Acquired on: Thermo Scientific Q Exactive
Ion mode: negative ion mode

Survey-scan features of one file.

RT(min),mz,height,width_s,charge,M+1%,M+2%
1.97,325.185,1.1e6,10,1,17,4
1.97,311.169,1.0e6,10,1,17,4
1.97,339.200,6.6e5,10,1,19,3
2.06,126.905,1.3e6,17,-,-,-
2.31,248.024,3.0e6,6,1,7,4
2.32,283.264,3.1e7,5,1,20,2
2.32,281.249,2.2e6,6,1,19,-
2.33,388.156,4.8e5,8,1,25,-
2.34,279.233,5.6e5,6,1,19,-
2.36,255.233,4.1e7,5,1,17,1
2.40,695.313,1.3e6,7,1,34,8
2.40,627.521,9.7e5,8,1,40,8
2.40,227.202,9.2e5,5,1,14,-
2.40,299.202,7.0e5,5,1,17,-
2.48,199.170,5.9e5,7,1,12,-
2.49,205.160,1.8e6,6,1,15,-
2.51,129.056,1.1e6,9,1,5,-
2.51,283.080,6.9e5,6,1,19,-
2.51,298.943,4.4e5,7,-,-,-
2.52,445.353,2.8e6,6,1,23,-
2.52,437.240,1.5e6,7,1,21,-
2.52,313.079,1.2e6,5,1,6,11
2.52,165.041,7.8e5,9,1,6,7
2.52,420.250,5.0e5,4,-,-,-
2.53,417.053,1.8e6,4,1,25,-
2.53,110.976,1.0e6,12,-,-,-
2.54,374.245,1.2e7,7,1,20,2
2.54,434.266,8.2e6,6,1,24,3
2.54,403.307,6.2e6,8,1,22,2
2.54,361.188,4.4e5,6,-,-,-
2.55,417.322,2.8e8,8,1,25,3
2.55,283.264,2.5e7,8,-,-,-
2.55,437.227,3.3e6,6,1,22,103
2.55,417.593,2.3e6,3,1,25,-
2.55,421.300,5.7e5,7,-,-,-
2.55,454.171,5.5e5,6,1,18,91
2.55,404.302,5.1e5,8,1,23,-
2.57,80.917,1.6e7,8,-,-,-
2.57,78.919,1.3e7,8,-,-,-
2.57,417.049,2.1e6,7,1,26,-
2.57,239.060,1.8e6,7,1,7,9
2.57,116.072,1.0e6,2,-,-,-
2.57,357.301,9.3e5,8,1,32,-
2.58,393.278,6.9e6,8,1,21,30
2.58,284.268,4.6e6,8,1,8,-
2.58,223.028,1.2e6,8,1,5,14
2.58,695.564,1.1e6,6,1,42,11
2.59,255.233,3.2e7,8,1,16,1
2.59,420.297,2.4e6,8,-,-,-
2.59,417.596,1.8e6,2,1,25,-
2.59,329.270,1.0e6,8,1,20,-
2.59,146.966,9.0e5,6,-,-,-
2.59,376.271,7.9e5,7,1,27,-
2.59,390.052,6.6e5,3,-,-,-
2.60,389.291,4.7e8,7,1,24,3
2.60,375.276,8.1e6,8,1,18,3
2.60,389.538,4.0e6,2,1,21,3
2.60,409.196,1.8e6,7,1,20,96
2.60,392.266,1.5e6,7,-,-,-
2.60,667.532,1.0e6,6,1,50,13
2.61,365.247,4.8e6,7,1,19,32
2.61,389.533,3.0e6,6,1,33,4
2.62,389.046,3.9e6,8,1,23,3
2.62,431.301,1.3e6,5,1,29,-
2.62,227.202,5.7e5,8,-,-,-
2.62,429.195,4.8e5,7,1,35,-
2.63,361.260,8.7e6,7,1,20,-
2.64,265.148,4.7e5,17,1,11,-
2.65,473.218,3.1e6,6,1,26,5
2.66,158.061,1.8e6,9,1,11,-
2.66,202.051,4.8e5,6,1,12,-
2.67,115.921,5.4e5,12,-,-,-
2.67,433.317,5.2e5,6,1,27,-
2.67,106.041,4.6e5,2,-,-,-
2.68,389.538,9.4e5,5,-,-,-
2.68,126.905,9.2e5,24,-,-,-
2.73,135.045,6.5e5,11,1,9,-
2.74,174.056,5.0e5,6,1,11,-
2.76,144.045,2.7e6,6,1,10,-
2.79,463.328,5.7e5,6,1,25,-
2.80,121.029,4.6e6,9,1,8,-
2.80,146.025,8.3e5,7,1,9,-
2.80,116.929,5.4e5,25,-,-,-
2.91,345.088,8.2e5,7,1,11,3
2.97,92.928,2.4e6,10,-,-,-
2.97,159.056,8.6e5,5,1,9,-
2.98,134.895,4.4e6,10,-,-,-
2.98,94.925,1.7e6,9,-,-,-
2.98,136.892,1.3e6,10,-,-,-
2.98,96.970,8.9e5,12,-,-,-
2.98,135.895,4.9e5,10,-,-,-
3.01,208.935,2.3e6,11,-,-,-
3.01,210.932,9.5e5,10,-,-,-
3.03,73.029,6.1e5,81,-,-,-
3.06,105.989,4.3e5,39,-,-,-
3.08,116.072,1.4e6,53,-,-,-
3.09,141.017,2.3e6,24,1,5,-
3.10,99.006,5.0e5,24,-,-,-
3.18,172.958,4.5e5,25,-,-,-
3.18,158.124,4.4e5,4,-,-,-
3.20,76.970,5.1e5,50,-,-,-
3.26,86.000,2.3e6,30,-,-,-
3.27,83.025,4.9e5,68,-,-,-
3.28,157.998,9.0e5,8,-,-,-
3.36,155.062,1.3e6,23,1,11,-
3.36,160.068,4.4e5,27,-,-,-
3.37,158.124,1.0e6,4,-,-,-
3.37,157.998,9.9e5,4,1,10,-
3.38,130.066,2.9e6,27,1,10,-
3.40,95.025,5.1e5,22,1,6,-
3.41,158.061,7.5e7,27,1,11,-
3.42,144.045,1.3e7,26,1,10,-
3.42,129.056,1.8e6,28,-,-,-
3.44,158.124,1.0e6,5,-,-,-
3.48,283.264,6.1e6,20,1,20,-
3.49,281.249,1.3e6,43,1,17,-
3.49,158.125,8.1e5,3,-,-,-
3.49,106.041,6.1e5,2,-,-,-
3.51,158.124,8.8e5,4,1,11,-
3.54,253.217,9.5e5,39,1,18,-
3.54,157.998,8.6e5,7,1,11,-
3.58,255.233,1.4e7,20,1,17,1
3.58,158.125,7.1e5,6,-,-,-
3.61,126.905,6.2e5,64,-,-,-
3.64,241.217,8.5e5,30,1,16,-
3.64,157.998,5.7e5,13,-,-,-
3.64,293.176,5.6e5,14,-,-,-
3.71,158.124,4.9e5,7,-,-,-
3.76,227.202,1.3e6,26,1,14,-
3.78,213.052,1.2e6,27,1,9,-
3.86,199.170,1.1e6,17,1,13,-
3.86,298.943,6.2e5,21,1,4,4
3.87,119.947,4.4e5,66,-,-,-
3.91,160.040,8.1e5,50,-,-,-
3.91,115.070,6.1e5,128,1,5,-
3.96,135.045,7.2e5,20,-,-,-
4.01,311.169,1.4e6,21,1,15,4
4.01,339.200,7.4e5,20,1,18,-
4.01,265.148,6.8e5,21,1,12,-
4.01,297.153,6.6e5,21,1,14,4
4.02,325.185,1.1e6,21,1,16,4
4.02,171.139,6.3e5,9,1,11,-
4.02,87.009,5.7e5,9,-,-,-
4.02,163.076,5.2e5,7,1,10,-
4.04,345.088,1.7e6,8,1,12,4
4.04,169.098,8.4e5,6,1,8,-
4.04,142.087,5.7e5,6,-,-,-
4.04,171.056,5.3e5,29,1,11,-
4.07,174.056,2.0e6,6,1,10,-
4.07,190.051,1.8e6,6,1,10,14
4.07,172.041,1.2e6,6,1,11,-
4.07,218.046,9.3e5,6,1,10,-
4.09,95.025,5.5e6,7,1,4,-
4.09,241.073,2.9e6,7,1,12,-
4.09,195.976,2.2e6,9,-,-,-
4.09,140.976,2.1e6,9,-,-,-
4.09,142.973,2.1e6,9,-,-,-
4.09,193.979,1.7e6,9,-,-,-
4.09,197.973,1.1e6,9,-,-,-
4.09,152.035,9.0e5,7,1,9,-
4.09,182.046,8.2e5,6,-,-,-
4.09,87.973,8.0e5,9,-,-,-
4.09,265.075,7.8e5,9,1,7,-
4.09,144.970,6.7e5,9,-,-,-
4.09,145.041,6.0e5,6,-,-,-
4.09,89.970,5.7e5,9,-,-,-
4.19,94.981,2.0e6,24,-,-,-
4.19,134.895,1.6e6,16,-,-,-
4.19,136.892,5.1e5,18,-,-,-
4.22,141.017,6.9e5,55,1,5,-
4.22,119.017,6.3e5,43,1,4,4
4.22,208.935,5.1e5,19,-,-,-
4.27,155.002,1.2e6,61,-,-,-
4.27,330.919,5.2e5,16,1,19,39
4.29,121.041,1.6e6,9,1,7,-
4.29,96.970,6.2e5,53,-,-,-
4.36,219.176,4.7e5,87,1,15,-
6.17,106.041,6.0e5,6,-,-,-
6.27,206.040,6.5e5,46,-,-,-
6.31,168.067,8.3e6,44,1,9,1
6.31,150.056,3.2e6,44,1,8,-
6.34,122.061,5.1e5,42,1,9,-
6.36,204.043,1.9e6,44,1,9,-
6.39,138.056,6.7e5,43,1,7,-
6.41,166.051,7.5e5,47,1,11,-
6.60,218.034,4.8e5,47,-,-,-
6.67,201.055,5.3e5,21,-,-,-
6.96,498.991,8.5e5,27,1,12,-
6.98,462.990,1.8e6,40,1,49,64
6.98,498.325,6.7e5,40,1,16,78
6.98,436.488,6.6e5,18,-,-,-
6.98,490.490,6.3e5,33,-,-,-
6.98,497.660,5.3e5,33,1,15,-
6.98,491.489,4.7e5,64,-,-,-
7.00,140.976,1.0e7,53,-,-,-
7.00,142.973,1.0e7,53,-,-,-
7.00,193.979,6.8e6,59,-,-,-
7.00,87.973,6.2e6,47,-,-,-
7.00,72.943,5.7e6,49,-,-,-
7.00,89.970,4.3e6,44,-,-,-
